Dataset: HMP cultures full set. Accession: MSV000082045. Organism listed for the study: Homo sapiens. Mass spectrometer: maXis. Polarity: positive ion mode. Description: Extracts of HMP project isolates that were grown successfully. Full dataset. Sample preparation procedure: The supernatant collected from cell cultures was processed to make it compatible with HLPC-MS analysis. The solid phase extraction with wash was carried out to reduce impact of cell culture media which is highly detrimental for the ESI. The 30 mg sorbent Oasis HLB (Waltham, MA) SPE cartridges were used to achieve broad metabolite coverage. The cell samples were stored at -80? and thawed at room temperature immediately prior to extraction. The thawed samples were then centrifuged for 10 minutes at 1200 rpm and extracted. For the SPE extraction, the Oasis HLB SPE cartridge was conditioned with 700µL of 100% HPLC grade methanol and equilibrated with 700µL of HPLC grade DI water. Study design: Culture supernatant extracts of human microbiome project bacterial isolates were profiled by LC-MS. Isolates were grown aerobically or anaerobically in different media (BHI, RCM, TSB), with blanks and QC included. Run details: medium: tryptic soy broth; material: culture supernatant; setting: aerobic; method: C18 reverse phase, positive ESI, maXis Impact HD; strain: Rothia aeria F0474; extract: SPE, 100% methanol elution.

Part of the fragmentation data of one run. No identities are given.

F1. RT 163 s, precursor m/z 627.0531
110.0124 | 175; 116.0090 | 550; 127.0219 | 154; 155.0035 | 367; 183.0589 | 195; 229.0443 | 418; 326.0505 | 229; 360.0210 | 214; 383.0484 | 430; 627.0523 | 1000

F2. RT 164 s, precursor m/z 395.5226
86.0483 | 309; 120.0180 | 464; 136.0062 | 1000; 155.0028 | 201; 217.0294 | 480; 229.0448 | 704; 233.0158 | 239; 245.0120 | 377; 260.9983 | 301; 317.9944 | 205

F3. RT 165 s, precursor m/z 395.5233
86.0482 | 370; 120.0190 | 404; 136.0070 | 1000; 155.0030 | 216; 217.0290 | 370; 229.0443 | 674; 233.0175 | 193; 245.0115 | 262; 260.9974 | 248; 317.9955 | 202

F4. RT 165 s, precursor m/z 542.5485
119.0196 | 99; 169.0501 | 182; 195.0168 | 105; 197.0324 | 218; 230.0030 | 252; 263.0132 | 464; 296.0568 | 138; 331.0042 | 115; 360.0207 | 1000; 361.0228 | 198

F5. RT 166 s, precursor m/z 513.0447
118.0253 | 428; 120.0184 | 523; 169.0505 | 405; 197.0327 | 518; 199.0110 | 625; 217.0290 | 651; 226.9941 | 697; 245.0100 | 443; 342.0204 | 391; 344.0194 | 1000

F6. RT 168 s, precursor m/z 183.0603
81.0205 | 132; 85.0198 | 76; 142.9985 | 94; 145.0068 | 76; 145.9675 | 76; 148.0251 | 117; 156.0607 | 1000; 157.0611 | 117; 159.8897 | 72; 165.9689 | 98

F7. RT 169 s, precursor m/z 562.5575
118.0245 | 440; 120.0185 | 741; 171.0650 | 834; 199.0485 | 558; 217.0303 | 487; 226.9943 | 525; 229.0452 | 512; 244.9998 | 813; 342.0194 | 509; 344.0207 | 1000

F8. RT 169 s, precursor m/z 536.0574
86.0484 | 25; 183.0236 | 35; 195.0188 | 20; 229.0452 | 266; 230.0490 | 25; 244.0135 | 35; 308.0157 | 52; 326.0543 | 1000; 327.0564 | 162

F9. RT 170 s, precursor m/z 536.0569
183.0238 | 27; 195.0199 | 21; 229.0455 | 218; 230.0467 | 22; 244.0133 | 23; 308.0149 | 44; 326.0543 | 1000; 327.0566 | 166; 328.0594 | 23

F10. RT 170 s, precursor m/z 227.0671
82.0199 | 26; 86.0490 | 622; 87.0548 | 41; 98.0447 | 36; 114.0333 | 71; 154.0834 | 102; 164.0642 | 23; 182.0648 | 262; 199.0882 | 58; 227.0677 | 1000

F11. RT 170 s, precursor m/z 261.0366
86.0487 | 168; 113.9826 | 49; 114.0331 | 48; 120.0192 | 1000; 121.0215 | 84; 130.0005 | 48; 188.0524 | 166; 216.0345 | 111; 233.0562 | 201; 261.0367 | 888

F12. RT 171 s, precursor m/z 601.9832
116.0101 | 415; 217.0295 | 583; 229.0450 | 238; 245.0117 | 345; 326.0553 | 183; 339.9739 | 542; 360.0229 | 1000; 361.0259 | 186; 458.9911 | 348; 486.9735 | 250
